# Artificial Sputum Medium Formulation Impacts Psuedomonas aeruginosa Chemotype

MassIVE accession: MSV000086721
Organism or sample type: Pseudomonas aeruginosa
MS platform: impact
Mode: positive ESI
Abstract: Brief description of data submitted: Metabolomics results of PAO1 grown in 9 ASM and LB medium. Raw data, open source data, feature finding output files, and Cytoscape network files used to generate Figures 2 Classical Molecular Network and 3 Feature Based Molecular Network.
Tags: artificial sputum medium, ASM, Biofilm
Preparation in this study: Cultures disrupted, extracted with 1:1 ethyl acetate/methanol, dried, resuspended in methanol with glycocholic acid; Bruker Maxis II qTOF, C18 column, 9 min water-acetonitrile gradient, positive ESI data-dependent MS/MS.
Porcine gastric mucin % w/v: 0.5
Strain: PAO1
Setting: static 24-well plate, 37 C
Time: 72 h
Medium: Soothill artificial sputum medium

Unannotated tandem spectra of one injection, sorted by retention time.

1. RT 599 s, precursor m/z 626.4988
	(626.498;93)
	(543.900;10)
	(427.361;12)
	(426.356;39)
	(378.283;12)
	(377.280;45)
	(309.262;20)
	(308.257;100)
	(286.200;64)
	(233.190;19)

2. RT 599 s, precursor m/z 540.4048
	(540.405;5)
	(538.425;16)
	(497.274;5)
	(288.195;6)
	(276.160;5)
	(261.167;18)
	(260.163;100)
	(259.152;4)
	(258.148;25)
	(244.169;9)

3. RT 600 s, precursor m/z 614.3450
	(614.343;12)
	(336.110;2)
	(335.218;4)
	(335.107;18)
	(334.104;100)
	(319.224;3)
	(313.125;17)
	(312.123;91)
	(284.091;3)

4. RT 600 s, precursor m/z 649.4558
	(649.453;100)
	(647.492;11)
	(647.450;3)
	(647.346;6)
	(543.905;1)
	(525.896;2)
	(330.239;4)
	(319.224;1)
	(289.204;1)
	(281.134;1)

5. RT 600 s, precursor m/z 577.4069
	(577.406;100)
	(575.395;8)
	(435.309;11)
	(407.275;22)
	(363.251;10)
	(284.163;6)
	(270.184;7)
	(261.167;9)
	(260.163;30)
	(237.147;5)

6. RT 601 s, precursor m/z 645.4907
	(645.490;100)
	(643.527;2)
	(643.465;9)
	(525.897;2)
	(523.903;2)
	(365.230;2)
	(363.218;2)
	(354.235;4)
	(353.232;8)
	(349.198;2)

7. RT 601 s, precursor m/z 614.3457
	(614.345;20)
	(336.111;3)
	(335.218;3)
	(335.109;13)
	(334.104;81)
	(320.228;3)
	(319.224;11)
	(313.126;18)
	(312.122;100)
	(284.092;4)

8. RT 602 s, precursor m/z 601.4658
	(601.465;100)
	(599.453;3)
	(543.905;2)
	(525.898;2)
	(523.907;2)
	(309.207;4)
	(291.193;2)
	(288.195;2)
	(286.177;2)
	(268.168;2)

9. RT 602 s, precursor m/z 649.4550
	(649.455;100)
	(647.489;10)
	(647.443;3)
	(647.342;10)
	(526.900;3)
	(368.246;3)
	(333.243;5)
	(331.133;4)
	(330.244;3)
	(264.268;4)

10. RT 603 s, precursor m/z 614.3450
	(614.345;17)
	(335.109;4)
	(334.105;20)
	(319.225;6)
	(313.126;15)
	(312.123;100)
	(284.092;2)

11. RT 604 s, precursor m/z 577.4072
	(577.407;100)
	(436.311;6)
	(435.308;19)
	(408.277;3)
	(407.277;17)
	(363.251;3)
	(336.226;3)
	(335.218;12)
	(265.178;4)
	(260.165;15)

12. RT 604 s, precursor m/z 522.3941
	(522.394;12)
	(326.304;3)
	(286.206;4)
	(260.164;7)
	(244.162;4)
	(243.157;21)
	(242.154;100)
	(240.142;4)
	(226.113;4)
	(159.068;5)

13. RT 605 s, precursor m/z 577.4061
	(577.406;100)
	(436.311;5)
	(435.306;17)
	(408.278;5)
	(407.276;22)
	(363.247;4)
	(335.218;12)
	(265.177;4)
	(260.163;6)
	(237.147;3)

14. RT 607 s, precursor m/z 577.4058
	(577.405;100)
	(575.427;10)
	(436.309;9)
	(435.309;25)
	(407.275;5)
	(335.217;9)
	(286.181;8)
	(271.185;12)
	(270.187;10)
	(260.164;15)

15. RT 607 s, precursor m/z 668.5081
	(668.507;100)
	(666.461;17)
	(498.407;5)
	(497.401;20)
	(496.398;69)
	(412.271;5)
	(258.168;15)
	(241.162;11)
	(240.158;77)
	(222.148;20)

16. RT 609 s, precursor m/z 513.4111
	(513.411;100)
	(511.396;24)
	(468.382;4)
	(419.238;2)
	(276.159;4)
	(260.165;10)
	(259.151;4)
	(258.147;28)
	(256.131;3)
	(244.169;3)

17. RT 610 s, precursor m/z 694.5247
	(694.522;100)
	(524.423;4)
	(523.417;16)
	(522.414;55)
	(412.272;6)
	(258.170;12)
	(241.162;7)
	(240.158;68)
	(222.147;20)
	(184.132;4)

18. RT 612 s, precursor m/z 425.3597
	(425.360;100)
	(347.255;6)
	(338.336;6)
	(293.136;6)
	(283.290;5)
	(156.110;6)
	(142.939;10)
	(113.107;5)
	(98.104;5)
	(86.096;8)

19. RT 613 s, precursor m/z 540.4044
	(540.407;9)
	(538.422;17)
	(506.400;5)
	(497.283;6)
	(288.195;11)
	(276.158;6)
	(261.166;21)
	(260.163;100)
	(258.148;42)
	(244.170;8)

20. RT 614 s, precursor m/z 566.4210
	(566.421;14)
	(564.439;11)
	(305.194;5)
	(304.192;14)
	(289.198;6)
	(288.193;47)
	(287.183;16)
	(286.179;100)
	(284.164;13)
	(260.163;16)

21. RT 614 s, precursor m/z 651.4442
	(651.445;100)
	(649.466;6)
	(492.337;5)
	(491.336;16)
	(463.306;9)
	(353.228;10)
	(349.235;10)
	(325.197;10)
	(321.204;12)
	(264.268;7)

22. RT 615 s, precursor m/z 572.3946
	(268.169;6)
	(261.167;20)
	(260.163;100)
	(242.153;12)
	(189.077;2)
	(176.066;2)
	(175.062;17)
	(172.074;4)
	(160.073;2)
	(159.067;17)

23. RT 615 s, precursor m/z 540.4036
	(540.406;12)
	(538.425;20)
	(506.400;6)
	(497.280;8)
	(288.198;8)
	(286.181;5)
	(261.167;15)
	(260.163;100)
	(259.153;6)
	(258.149;25)

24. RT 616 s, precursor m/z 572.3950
	(261.167;24)
	(260.163;100)
	(243.158;4)
	(242.153;9)
	(217.109;3)
	(188.069;4)
	(176.066;4)
	(175.062;18)
	(172.074;3)
	(159.067;20)

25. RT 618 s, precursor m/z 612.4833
	(612.483;100)
	(427.360;12)
	(426.357;53)
	(352.324;13)
	(340.320;11)
	(273.188;12)
	(272.185;94)
	(198.150;19)
	(186.149;11)
	(166.122;10)

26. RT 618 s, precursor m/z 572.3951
	(570.441;3)
	(291.193;3)
	(261.167;19)
	(260.164;100)
	(242.154;12)
	(217.071;2)
	(189.077;2)
	(175.061;15)
	(160.073;2)
	(159.067;15)

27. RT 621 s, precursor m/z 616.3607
	(616.362;13)
	(336.109;3)
	(335.107;16)
	(334.104;100)
	(313.125;19)
	(312.122;91)
	(284.090;3)

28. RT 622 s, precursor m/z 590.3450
	(590.344;12)
	(528.408;4)
	(335.109;17)
	(334.105;79)
	(313.126;20)
	(312.122;100)
	(286.180;5)
	(260.162;4)
	(188.069;6)
	(175.063;7)

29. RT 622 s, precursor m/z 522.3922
	(506.435;7)
	(504.425;3)
	(268.170;9)
	(260.164;23)
	(258.148;16)
	(242.152;23)
	(241.141;16)
	(240.137;100)
	(197.083;4)
	(183.067;5)

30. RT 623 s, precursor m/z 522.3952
	(520.267;7)
	(268.169;8)
	(266.153;7)
	(261.167;9)
	(260.164;66)
	(258.148;21)
	(242.153;47)
	(241.141;20)
	(240.138;100)
	(183.067;8)

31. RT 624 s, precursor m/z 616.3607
	(616.361;19)
	(334.105;10)
	(313.125;18)
	(312.122;100)
	(284.092;4)

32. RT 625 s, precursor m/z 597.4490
	(597.449;41)
	(595.455;16)
	(320.228;22)
	(319.224;100)
	(317.209;22)
	(301.213;24)
	(288.196;33)
	(286.181;10)
	(260.164;9)
	(175.063;10)

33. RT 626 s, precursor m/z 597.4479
	(597.448;33)
	(595.448;9)
	(515.392;9)
	(320.229;18)
	(319.223;100)
	(317.209;31)
	(301.211;12)
	(288.196;27)
	(286.181;7)
	(136.062;7)

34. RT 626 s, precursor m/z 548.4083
	(296.200;3)
	(284.164;11)
	(270.184;19)
	(269.173;22)
	(268.169;100)
	(266.151;7)
	(261.166;19)
	(260.164;81)
	(184.078;6)
	(183.067;5)

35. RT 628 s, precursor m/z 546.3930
	(284.163;4)
	(270.181;2)
	(269.172;7)
	(268.168;52)
	(261.167;14)
	(260.163;100)

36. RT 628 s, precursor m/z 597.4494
	(597.447;83)
	(320.226;24)
	(319.224;100)
	(318.211;16)
	(317.208;45)
	(302.216;8)
	(301.213;23)
	(288.196;35)
	(260.167;14)
	(136.061;33)

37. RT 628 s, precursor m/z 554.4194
	(554.415;5)
	(522.394;6)
	(497.285;4)
	(412.281;3)
	(354.336;4)
	(286.176;2)
	(272.164;4)
	(262.169;3)
	(261.168;20)
	(260.164;100)

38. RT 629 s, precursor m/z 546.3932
	(546.399;3)
	(268.167;19)
	(266.153;10)
	(261.165;17)
	(260.163;100)
	(197.083;3)
	(162.053;2)

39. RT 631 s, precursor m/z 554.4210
	(554.421;11)
	(552.625;4)
	(552.401;4)
	(272.163;13)
	(270.180;3)
	(269.173;7)
	(261.167;19)
	(260.164;100)
	(242.155;3)
	(159.068;5)

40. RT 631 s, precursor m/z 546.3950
	(286.179;9)
	(284.164;15)
	(270.185;22)
	(268.169;70)
	(266.153;47)
	(261.165;13)
	(260.164;100)
	(244.168;11)
	(197.081;16)
	(196.074;12)

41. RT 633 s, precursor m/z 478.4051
	(478.403;100)
	(476.387;36)
	(405.331;7)
	(308.115;11)
	(297.919;9)
	(296.917;8)
	(256.168;8)
	(244.164;7)
	(242.157;9)
	(196.132;7)

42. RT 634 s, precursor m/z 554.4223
	(554.422;11)
	(552.627;6)
	(363.179;5)
	(307.114;6)
	(286.179;13)
	(285.172;5)
	(272.166;15)
	(261.168;27)
	(260.164;100)
	(258.146;9)

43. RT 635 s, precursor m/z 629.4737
	(629.477;55)
	(627.484;12)
	(351.251;18)
	(335.220;17)
	(241.093;21)
	(240.089;100)
	(239.081;12)
	(226.073;10)
	(222.080;17)
	(194.084;10)

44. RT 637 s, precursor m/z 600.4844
	(600.482;50)
	(598.452;12)
	(525.901;17)
	(321.241;14)
	(320.228;17)
	(319.226;54)
	(289.200;9)
	(288.196;27)
	(260.162;11)
	(136.062;100)

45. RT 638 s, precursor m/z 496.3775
	(496.372;3)
	(494.429;4)
	(354.341;4)
	(286.180;4)
	(261.167;25)
	(260.163;100)
	(242.154;25)
	(232.131;6)
	(228.194;7)
	(159.067;8)

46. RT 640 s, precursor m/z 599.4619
	(599.463;62)
	(597.452;14)
	(583.470;7)
	(525.896;8)
	(321.237;9)
	(320.226;19)
	(319.223;100)
	(288.197;9)
	(286.177;9)
	(268.166;6)

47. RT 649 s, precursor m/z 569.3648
	(569.360;10)
	(567.456;14)
	(304.190;23)
	(288.196;17)
	(287.184;24)
	(286.180;100)
	(282.277;7)
	(264.268;15)
	(260.166;11)
	(159.069;11)

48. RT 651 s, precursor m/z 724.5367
	(724.535;100)
	(721.998;4)
	(706.531;4)
	(685.439;3)
	(486.305;3)
	(468.298;3)
	(467.368;4)
	(412.265;3)
	(240.161;14)
	(222.146;3)

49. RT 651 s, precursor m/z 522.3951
	(520.269;9)
	(285.170;9)
	(284.162;28)
	(270.182;15)
	(268.172;18)
	(261.170;28)
	(260.164;81)
	(259.150;37)
	(258.147;100)
	(242.155;8)

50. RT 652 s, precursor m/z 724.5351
	(724.535;100)
	(722.999;3)
	(722.548;3)
	(721.995;5)
	(685.438;3)
	(668.506;3)
	(468.290;3)
	(467.368;6)
	(240.159;7)
	(155.106;5)

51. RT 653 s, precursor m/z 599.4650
	(599.463;100)
	(597.469;26)
	(526.908;8)
	(525.897;9)
	(319.229;8)
	(317.207;21)
	(288.196;37)
	(258.203;14)
	(231.024;12)
	(159.007;28)

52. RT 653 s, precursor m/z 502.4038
	(502.404;100)
	(244.174;4)
	(226.116;4)
	(207.139;3)
	(191.065;3)
	(137.061;4)
	(133.100;3)
	(132.076;3)
	(104.069;3)
	(91.055;3)

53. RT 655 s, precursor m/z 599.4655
	(599.465;100)
	(597.465;25)
	(321.238;19)
	(319.219;13)
	(318.214;11)
	(317.207;24)
	(288.194;41)
	(260.165;10)
	(258.204;13)
	(211.083;10)

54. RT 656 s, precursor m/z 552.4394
	(552.440;18)
	(550.627;10)
	(314.183;5)
	(313.178;11)
	(271.187;21)
	(270.183;100)
	(269.171;6)
	(268.168;12)
	(260.164;8)
	(159.068;3)

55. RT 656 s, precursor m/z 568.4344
	(568.442;12)
	(566.451;14)
	(304.189;18)
	(287.182;22)
	(286.179;100)
	(283.285;11)
	(282.280;18)
	(265.273;19)
	(264.267;87)
	(260.165;14)

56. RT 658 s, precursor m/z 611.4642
	(611.466;58)
	(529.891;21)
	(527.898;11)
	(526.899;15)
	(334.246;13)
	(333.238;45)
	(332.227;11)
	(331.223;100)
	(319.226;46)
	(317.207;17)

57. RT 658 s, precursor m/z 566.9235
	(327.199;11)
	(310.309;19)
	(288.200;11)
	(286.179;53)
	(282.278;46)
	(272.198;15)
	(270.185;16)
	(265.271;13)
	(264.267;100)
	(252.268;16)

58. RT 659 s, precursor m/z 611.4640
	(611.464;80)
	(545.909;15)
	(529.892;20)
	(527.895;16)
	(526.900;19)
	(333.240;26)
	(332.225;27)
	(331.224;100)
	(320.228;17)
	(319.224;53)

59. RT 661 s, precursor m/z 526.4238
	(526.420;19)
	(271.187;25)
	(270.185;100)
	(269.171;7)
	(268.167;25)
	(261.166;4)
	(260.164;7)
	(243.158;9)
	(242.154;11)
	(183.068;4)

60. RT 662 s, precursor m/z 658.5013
	(658.504;100)
	(640.494;12)
	(383.326;5)
	(287.169;10)
	(286.164;59)
	(258.168;10)
	(172.131;5)
	(159.115;5)
	(132.074;5)
	(121.105;5)

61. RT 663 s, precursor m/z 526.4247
	(526.420;19)
	(272.189;5)
	(271.186;21)
	(270.184;100)
	(269.172;14)
	(268.169;53)
	(260.166;8)
	(242.152;37)
	(198.089;5)
	(184.074;6)

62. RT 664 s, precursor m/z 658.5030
	(658.504;100)
	(369.347;12)
	(367.337;10)
	(286.164;64)
	(260.162;13)
	(259.174;12)
	(258.169;51)
	(240.159;15)
	(132.063;18)
	(84.044;10)

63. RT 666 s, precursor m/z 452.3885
	(452.389;100)
	(450.366;5)
	(267.123;6)
	(245.174;8)
	(244.170;15)
	(210.078;4)
	(198.090;4)
	(181.095;4)
	(159.070;4)
	(106.067;4)

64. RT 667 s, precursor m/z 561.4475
	(561.449;100)
	(559.517;8)
	(559.412;5)
	(519.256;4)
	(321.183;2)
	(313.120;2)
	(310.311;2)
	(270.185;5)
	(157.083;2)
	(111.079;2)

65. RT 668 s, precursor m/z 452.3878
	(452.388;100)
	(450.376;3)
	(265.102;2)
	(245.175;6)
	(244.170;15)
	(242.147;3)
	(216.136;3)
	(121.105;3)
	(108.083;3)
	(86.058;3)

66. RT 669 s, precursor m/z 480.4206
	(480.421;100)
	(478.407;25)
	(478.250;3)
	(309.169;4)
	(281.268;3)
	(244.171;6)
	(221.114;4)
	(200.123;3)
	(174.087;2)
	(146.061;3)

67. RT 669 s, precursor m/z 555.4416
	(553.445;7)
	(553.393;12)
	(313.182;9)
	(302.218;26)
	(301.214;100)
	(288.195;31)
	(261.168;9)
	(260.165;65)
	(228.196;20)
	(214.179;18)

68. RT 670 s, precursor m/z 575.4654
	(575.464;100)
	(320.227;6)
	(319.225;10)
	(298.220;3)
	(296.204;9)
	(295.190;3)
	(294.185;26)
	(279.232;4)
	(183.070;3)
	(101.073;3)

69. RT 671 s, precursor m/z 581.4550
	(581.456;13)
	(579.497;4)
	(303.227;3)
	(302.217;21)
	(301.212;100)
	(288.193;5)
	(279.231;3)
	(272.184;3)

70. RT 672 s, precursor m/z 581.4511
	(581.452;15)
	(303.221;3)
	(302.215;20)
	(301.211;100)
	(296.198;2)
	(288.193;4)

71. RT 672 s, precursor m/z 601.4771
	(601.476;100)
	(599.459;2)
	(543.900;1)
	(541.916;1)
	(525.901;2)
	(321.242;1)
	(321.204;1)
	(320.221;3)
	(319.223;23)
	(288.197;1)

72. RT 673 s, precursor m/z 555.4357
	(555.437;17)
	(553.439;16)
	(302.213;16)
	(301.212;100)
	(297.203;15)
	(289.197;18)
	(288.193;66)
	(273.183;18)
	(260.164;52)
	(97.101;10)

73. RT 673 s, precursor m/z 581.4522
	(581.453;18)
	(579.468;2)
	(303.227;2)
	(302.216;20)
	(301.212;100)
	(297.203;4)
	(296.200;3)
	(288.197;3)

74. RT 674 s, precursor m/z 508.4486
	(508.451;100)
	(506.435;32)
	(282.279;4)
	(273.199;3)
	(272.202;15)
	(270.189;5)
	(264.270;3)
	(147.086;3)
	(132.101;2)
	(95.084;3)

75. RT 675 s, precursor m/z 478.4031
	(478.403;100)
	(476.391;5)
	(349.168;1)
	(286.896;1)
	(270.185;2)
	(245.172;5)
	(244.168;18)
	(242.153;3)
	(95.086;1)
	(67.055;1)

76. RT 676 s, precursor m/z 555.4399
	(555.439;16)
	(316.219;13)
	(301.213;45)
	(289.195;26)
	(288.195;100)
	(286.179;13)
	(274.186;13)
	(273.181;79)
	(270.183;12)
	(260.166;48)

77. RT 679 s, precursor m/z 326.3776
	(326.375;100)
	(308.117;4)
	(187.226;5)
	(186.239;3)
	(186.218;21)
	(184.206;5)

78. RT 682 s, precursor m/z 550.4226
	(550.430;8)
	(296.197;6)
	(289.197;7)
	(288.194;44)
	(287.182;23)
	(286.179;100)
	(270.185;17)
	(269.174;6)
	(268.170;37)
	(260.164;8)

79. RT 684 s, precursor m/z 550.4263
	(313.182;5)
	(289.198;18)
	(288.195;100)
	(287.183;6)
	(286.181;49)
	(270.185;18)
	(269.171;4)
	(268.168;17)
	(260.163;8)
	(162.057;7)

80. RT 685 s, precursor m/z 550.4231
	(550.422;3)
	(289.199;10)
	(288.194;100)
	(287.183;3)
	(286.179;38)
	(270.186;19)
	(269.172;2)
	(268.169;4)
	(260.163;14)

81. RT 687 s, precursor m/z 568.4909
	(568.491;100)
	(427.362;17)
	(426.356;34)
	(352.321;19)
	(288.199;11)
	(229.195;9)
	(228.195;87)
	(166.121;15)
	(156.175;11)
	(154.158;14)

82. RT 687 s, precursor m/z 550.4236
	(298.344;5)
	(289.199;18)
	(288.194;100)
	(287.184;15)
	(286.179;66)
	(271.184;4)
	(270.185;23)
	(268.168;15)
	(261.164;3)
	(260.163;20)

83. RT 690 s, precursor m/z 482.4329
	(482.439;100)
	(480.420;14)
	(339.298;5)
	(283.269;5)
	(272.204;9)
	(244.168;14)
	(229.201;5)
	(209.078;4)
	(195.101;5)
	(131.092;4)

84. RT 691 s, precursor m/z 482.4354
	(482.435;100)
	(480.427;6)
	(427.208;4)
	(339.315;4)
	(314.174;6)
	(280.259;4)
	(272.196;15)
	(270.185;6)
	(244.171;22)
	(177.092;7)

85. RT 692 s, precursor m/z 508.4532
	(508.451;100)
	(506.433;8)
	(480.385;6)
	(464.274;6)
	(369.161;9)
	(301.707;5)
	(298.274;7)
	(297.201;5)
	(272.202;13)
	(272.161;7)

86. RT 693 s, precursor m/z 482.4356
	(482.434;100)
	(480.413;13)
	(340.347;2)
	(272.198;11)
	(267.114;1)
	(244.170;9)
	(214.117;1)
	(186.086;2)
	(123.116;2)
	(85.102;3)

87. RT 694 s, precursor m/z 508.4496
	(508.451;100)
	(506.437;15)
	(354.285;4)
	(323.139;4)
	(280.295;5)
	(273.208;4)
	(272.203;10)
	(272.161;4)
	(267.060;3)
	(211.190;3)

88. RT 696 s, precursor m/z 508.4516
	(508.448;100)
	(407.267;6)
	(353.315;5)
	(350.243;5)
	(270.184;10)
	(261.176;4)
	(244.169;8)
	(235.058;4)
	(123.041;5)
	(108.080;4)

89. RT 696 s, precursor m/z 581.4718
	(581.472;100)
	(579.680;7)
	(525.901;9)
	(323.152;6)
	(288.194;28)
	(286.182;8)
	(191.106;6)
	(174.055;6)
	(150.137;7)
	(123.081;6)

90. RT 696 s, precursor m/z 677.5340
	(677.531;100)
	(675.508;6)
	(643.521;6)
	(633.762;5)
	(516.339;6)
	(320.194;9)
	(268.277;5)
	(260.170;6)
	(181.078;5)
	(110.058;8)

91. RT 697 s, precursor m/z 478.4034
	(478.402;100)
	(476.430;5)
	(476.399;6)
	(375.183;6)
	(296.914;6)
	(284.226;5)
	(268.184;6)
	(244.171;9)
	(237.112;5)
	(121.102;4)

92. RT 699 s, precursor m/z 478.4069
	(478.402;100)
	(476.389;5)
	(447.412;3)
	(434.349;3)
	(272.325;3)
	(270.185;5)
	(260.140;3)
	(244.171;15)
	(190.057;3)
	(95.087;4)

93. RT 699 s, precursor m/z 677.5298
	(677.534;100)
	(661.392;5)
	(504.415;5)
	(362.282;6)
	(335.221;6)
	(279.161;5)
	(267.144;5)
	(265.143;6)
	(263.119;5)
	(109.098;9)

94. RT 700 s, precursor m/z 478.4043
	(478.404;100)
	(270.182;6)
	(244.168;8)
	(242.153;7)
	(228.142;2)
	(200.160;2)
	(173.087;2)
	(169.045;2)
	(159.062;2)
	(123.039;2)

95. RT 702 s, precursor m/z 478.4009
	(478.403;100)
	(375.223;2)
	(340.259;2)
	(286.894;2)
	(271.186;2)
	(270.183;2)
	(268.167;2)
	(244.168;2)
	(187.097;1)
	(166.128;2)

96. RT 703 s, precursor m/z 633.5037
	(633.503;100)
	(630.507;2)
	(517.294;2)
	(333.197;2)
	(330.158;3)
	(307.157;1)
	(261.159;2)
	(191.143;2)
	(183.060;2)
	(181.081;4)

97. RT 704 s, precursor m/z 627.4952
	(627.497;100)
	(561.921;11)
	(545.902;12)
	(544.906;11)
	(543.910;19)
	(526.898;25)
	(525.895;58)
	(348.251;10)
	(347.253;35)
	(319.225;35)

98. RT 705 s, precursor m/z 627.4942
	(627.493;100)
	(544.906;12)
	(543.912;10)
	(527.901;9)
	(526.895;17)
	(525.896;61)
	(369.260;11)
	(348.261;8)
	(347.254;47)
	(319.225;29)

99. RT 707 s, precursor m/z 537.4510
	(537.448;100)
	(497.289;3)
	(282.280;4)
	(275.183;5)
	(274.180;20)
	(264.269;3)
	(260.170;4)
	(197.076;4)
	(163.070;3)
	(85.100;3)

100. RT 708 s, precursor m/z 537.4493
	(537.449;100)
	(465.283;4)
	(397.178;4)
	(279.123;5)
	(274.179;16)
	(264.270;6)
	(261.189;3)
	(260.161;11)
	(252.263;4)
	(111.081;3)
